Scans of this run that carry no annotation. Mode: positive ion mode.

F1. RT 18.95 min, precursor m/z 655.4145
184.0554; 6 / 259.1190; 17 / 298.3700; 7 / 324.3587; 2 / 363.2537; 2 / 519.3112; 6 / 543.3096; 2 / 581.3256; 12 / 596.8170; 3 / 599.3653; 35 / 600.3049; 3 / 625.5247; 4 / 637.4369; 100 / 638.1811; 18 / 639.2592; 2

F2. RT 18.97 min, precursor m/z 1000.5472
265.1314; 9 / 325.0965; 3 / 327.2255; 4 / 457.2917; 6 / 475.2440; 16 / 497.1865; 3 / 549.3137; 100 / 550.0981; 4 / 569.3741; 13 / 740.7865; 3 / 741.4088; 46 / 759.3735; 51 / 760.3856; 3 / 793.4121; 17 / 833.5583; 42 / 965.4610; 31 / 982.4567; 7 / 983.4856; 6

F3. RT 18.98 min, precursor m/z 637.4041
114.8399; 3 / 114.9677; 3 / 193.8677; 3 / 203.1053; 10 / 219.1727; 27 / 259.1675; 100 / 260.1695; 8 / 371.2741; 3 / 438.7183; 3 / 560.2952; 2 / 562.9950; 3 / 581.8028; 3 / 637.4047; 20

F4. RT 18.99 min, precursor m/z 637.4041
188.0140; 3 / 203.0367; 9 / 259.1184; 100 / 260.0967; 5 / 379.2082; 2 / 581.3405; 17

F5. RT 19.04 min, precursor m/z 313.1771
173.1362; 3 / 201.0746; 10 / 203.1451; 4 / 205.0747; 5 / 225.1899; 3 / 229.0311; 6 / 239.0442; 6 / 243.2350; 4 / 253.1335; 4 / 257.0583; 100 / 267.1820; 32 / 268.2460; 17 / 269.1552; 4 / 271.1947; 7 / 277.2375; 4 / 281.1872; 9 / 285.2473; 8 / 295.1597; 57

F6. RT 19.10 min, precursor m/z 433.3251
320.9125; 7 / 322.9993; 6 / 333.2149; 100 / 334.2365; 3 / 345.1404; 5 / 363.2282; 64 / 364.2264; 2 / 377.1727; 9 / 401.1847; 3 / 403.3152; 30 / 415.3025; 44 / 416.2391; 4 / 433.3252; 68

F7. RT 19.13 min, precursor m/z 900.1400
339.9346; 11 / 341.0430; 3 / 342.0320; 7 / 498.1918; 3 / 524.1020; 78 / 525.1185; 27 / 526.0782; 100 / 526.7982; 4 / 542.1016; 7 / 543.1921; 4 / 544.1304; 9 / 881.6290; 2 / 882.5179; 4 / 883.1859; 25

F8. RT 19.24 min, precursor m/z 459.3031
219.0860; 3 / 264.0618; 8 / 290.1902; 22 / 292.2427; 5 / 308.2284; 5 / 311.1561; 27 / 325.1849; 36 / 339.1946; 24 / 353.1701; 10 / 366.2377; 32 / 367.2144; 4 / 383.2432; 100 / 396.2422; 66 / 403.1897; 54 / 413.2880; 8 / 423.3147; 4 / 441.2839; 20 / 442.3069; 93

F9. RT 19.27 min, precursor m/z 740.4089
173.0972; 5 / 283.0442; 3 / 289.2447; 2 / 291.2014; 3 / 475.2538; 22 / 493.2753; 3 / 573.3510; 9 / 589.3577; 4 / 597.3427; 2 / 599.5779; 5 / 607.3975; 3 / 681.4543; 3 / 684.4774; 2 / 694.4597; 2 / 704.4915; 9 / 705.4099; 100 / 722.5715; 9 / 723.4214; 38

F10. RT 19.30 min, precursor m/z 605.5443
184.0847; 2 / 247.1818; 5 / 265.2177; 24 / 266.1849; 2 / 267.2140; 9 / 291.2831; 2 / 321.2729; 4 / 341.3184; 2 / 454.3671; 2 / 462.2611; 3 / 531.4758; 5 / 532.4298; 2 / 549.3146; 3 / 563.3722; 3 / 575.3522; 2 / 587.4276; 10 / 588.4166; 27 / 605.5505; 100

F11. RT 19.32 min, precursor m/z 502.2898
297.0828; 22 / 353.1304; 5 / 361.2307; 45 / 369.1902; 2 / 370.1856; 2 / 431.3318; 21 / 432.3292; 7 / 441.1852; 5 / 443.2308; 13 / 459.2090; 6 / 484.3051; 10 / 485.3145; 100 / 485.9299; 5

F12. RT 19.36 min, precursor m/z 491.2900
183.0315; 9 / 193.1039; 15 / 221.0668; 34 / 239.1140; 24 / 389.1855; 3 / 391.2706; 3 / 399.1661; 4 / 417.1754; 25 / 421.2565; 3 / 435.1819; 100 / 435.8400; 4 / 445.3810; 2 / 447.2762; 15 / 455.2495; 16 / 473.2546; 68

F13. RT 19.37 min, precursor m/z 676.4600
119.0847; 77 / 120.0879; 23 / 129.0899; 3 / 133.0640; 10 / 133.0848; 3 / 134.0679; 2 / 151.0146; 2 / 184.0720; 100 / 268.1249; 2 / 676.4531; 11

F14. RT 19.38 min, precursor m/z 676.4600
184.0253; 12 / 477.3013; 3 / 529.3261; 3 / 545.2953; 12 / 546.2994; 51 / 547.3172; 53 / 563.2899; 5 / 564.2775; 18 / 584.4105; 3 / 585.3907; 14 / 601.3970; 6 / 602.4577; 47 / 603.3690; 100 / 604.0363; 6 / 620.3395; 3 / 641.4792; 29 / 658.5318; 20 / 659.4413; 88

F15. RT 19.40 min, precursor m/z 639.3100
219.1726; 56 / 337.0214; 7 / 338.0247; 6 / 339.0261; 4 / 393.0833; 9 / 394.0866; 12 / 395.0887; 8 / 470.1178; 6 / 471.1197; 5 / 525.1761; 8 / 526.1802; 36 / 527.1825; 47 / 527.2970; 10 / 581.2390; 5 / 582.2423; 47 / 583.2451; 100 / 583.3580; 17 / 639.3081; 8

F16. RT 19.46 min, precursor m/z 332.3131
86.0607; 4 / 118.1476; 4 / 122.0363; 97 / 244.2235; 3 / 261.1239; 5 / 270.2241; 6 / 271.2348; 3 / 284.2758; 100 / 285.2125; 2 / 288.3066; 2 / 296.3339; 5 / 313.2257; 6 / 314.2838; 69 / 315.1702; 4

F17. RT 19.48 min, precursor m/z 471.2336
148.9890; 4 / 159.0286; 9 / 163.0453; 11 / 201.0284; 7 / 205.0725; 6 / 219.0579; 8 / 231.0531; 10 / 249.0726; 18 / 287.1315; 5 / 305.1435; 12 / 309.0938; 58 / 365.1607; 8 / 397.1710; 5 / 414.0796; 5 / 415.1548; 100 / 452.3296; 6 / 453.2855; 10 / 471.2390; 50

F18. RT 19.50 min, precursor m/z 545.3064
183.0239; 3 / 184.1023; 3 / 209.0796; 3 / 235.1367; 3 / 253.0822; 3 / 309.1767; 3 / 323.1404; 5 / 433.2635; 3 / 471.2059; 7 / 485.3202; 12 / 486.3387; 3 / 489.2386; 30 / 510.5047; 3 / 517.2779; 5 / 526.4963; 3 / 527.3268; 83 / 528.3403; 100 / 528.9618; 5

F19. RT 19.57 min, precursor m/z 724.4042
361.2298; 16 / 364.2218; 100 / 364.8915; 6 / 441.3255; 4 / 539.3620; 6 / 626.6005; 7 / 637.2589; 9 / 664.4388; 6 / 665.3752; 4 / 668.5541; 4 / 675.5315; 4 / 681.5269; 5 / 689.4116; 6 / 690.5786; 5 / 694.4357; 11 / 706.5147; 39 / 707.4941; 31 / 724.4025; 17

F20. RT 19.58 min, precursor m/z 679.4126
184.0981; 5 / 401.1948; 6 / 440.4152; 5 / 619.5090; 14 / 623.4809; 7 / 649.4156; 6 / 661.4299; 19 / 662.4576; 100 / 663.1955; 5

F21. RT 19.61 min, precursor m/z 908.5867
391.3231; 12 / 535.0607; 17 / 552.2204; 11 / 648.6414; 27 / 650.7491; 22 / 659.7449; 15 / 723.6277; 27 / 747.8088; 16 / 751.4320; 10 / 756.1816; 14 / 785.4612; 13 / 821.3625; 14 / 845.3090; 12 / 848.5009; 15 / 862.7169; 12 / 873.6465; 39 / 890.5093; 100 / 891.3867; 42

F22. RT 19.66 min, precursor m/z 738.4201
184.0731; 9 / 378.2772; 28 / 553.4111; 16 / 597.5662; 26 / 604.4977; 33 / 609.3586; 10 / 637.4008; 44 / 640.6046; 8 / 664.5784; 8 / 668.4744; 8 / 682.5917; 8 / 695.4743; 12 / 700.5546; 8 / 702.4675; 12 / 703.5267; 19 / 720.4163; 100 / 721.4894; 53 / 729.5051; 10

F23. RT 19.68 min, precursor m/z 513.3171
135.0020; 6 / 183.9665; 7 / 191.0454; 10 / 209.0298; 37 / 225.1248; 6 / 265.1443; 18 / 288.2747; 8 / 341.1190; 18 / 415.2091; 11 / 439.1565; 7 / 453.2283; 8 / 457.2270; 100 / 467.3239; 15 / 469.3759; 21 / 477.3360; 10 / 494.3532; 42 / 495.3146; 85 / 496.2955; 44

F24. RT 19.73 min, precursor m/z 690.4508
184.0489; 2 / 505.2414; 7 / 543.3979; 8 / 549.5737; 2 / 561.2620; 94 / 569.4419; 3 / 599.3517; 21 / 616.1349; 4 / 617.3049; 100 / 617.9530; 4 / 655.4406; 10 / 672.3881; 9 / 673.4231; 21 / 681.5942; 21

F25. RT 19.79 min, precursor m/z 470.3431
270.2292; 48 / 271.1541; 2 / 288.2197; 8 / 316.2715; 3 / 413.0376; 4 / 414.1113; 17 / 415.1873; 4 / 426.3291; 3 / 432.3277; 3 / 451.4319; 3 / 452.3419; 100 / 453.3461; 7

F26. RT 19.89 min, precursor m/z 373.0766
221.1490; 13 / 233.1492; 5 / 245.1488; 3 / 303.2265; 36 / 327.2265; 100

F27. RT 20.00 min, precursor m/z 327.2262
134.9943; 9 / 174.9947; 6 / 211.2039; 7 / 215.0523; 8 / 245.1970; 6 / 250.9714; 32 / 253.1584; 9 / 257.1734; 5 / 267.1948; 9 / 269.2388; 5 / 271.1131; 57 / 281.1834; 19 / 283.1767; 10 / 285.1658; 14 / 291.2184; 10 / 299.2066; 22 / 309.1860; 100 / 310.1999; 5

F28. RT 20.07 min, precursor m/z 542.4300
149.1031; 3 / 151.0749; 2 / 167.0998; 2 / 195.0852; 28 / 196.0746; 20 / 197.0803; 4 / 281.1535; 45 / 282.1449; 55 / 283.1382; 17 / 358.2164; 18 / 359.2196; 34 / 360.2284; 15 / 367.1966; 4 / 493.5226; 3 / 523.5219; 4 / 524.4623; 7 / 525.3647; 9 / 542.4333; 100

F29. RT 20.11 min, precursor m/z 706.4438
183.9962; 64 / 184.9824; 4 / 291.2211; 3 / 521.1804; 21 / 559.2725; 16 / 565.5490; 10 / 577.2299; 100 / 615.4159; 7 / 633.2127; 21 / 646.4922; 3 / 670.6799; 6 / 671.4352; 11 / 676.5461; 5 / 688.4546; 36 / 689.5176; 35 / 695.1631; 6 / 697.5215; 4 / 706.4414; 30

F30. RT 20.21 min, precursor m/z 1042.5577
289.1304; 17 / 493.2394; 48 / 573.4421; 9 / 737.4972; 3 / 741.4647; 2 / 759.4439; 3 / 777.3905; 100 / 817.4796; 2 / 857.4348; 30 / 927.5372; 6 / 969.5905; 3 / 1024.5135; 6 / 1025.6066; 16

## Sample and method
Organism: Homo sapiens
Instrument: LTQ Orbitrap Velos
Preparation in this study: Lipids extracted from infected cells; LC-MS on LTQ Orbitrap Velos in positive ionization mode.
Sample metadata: dose: MOI 5; material: cells; strain: 2B4; treatment: mock infection; time: 24 h post-infection; method: lipidomics, positive ionization, LTQ Orbitrap Velos
Dataset: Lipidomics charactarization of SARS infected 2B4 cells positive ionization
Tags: proteomics
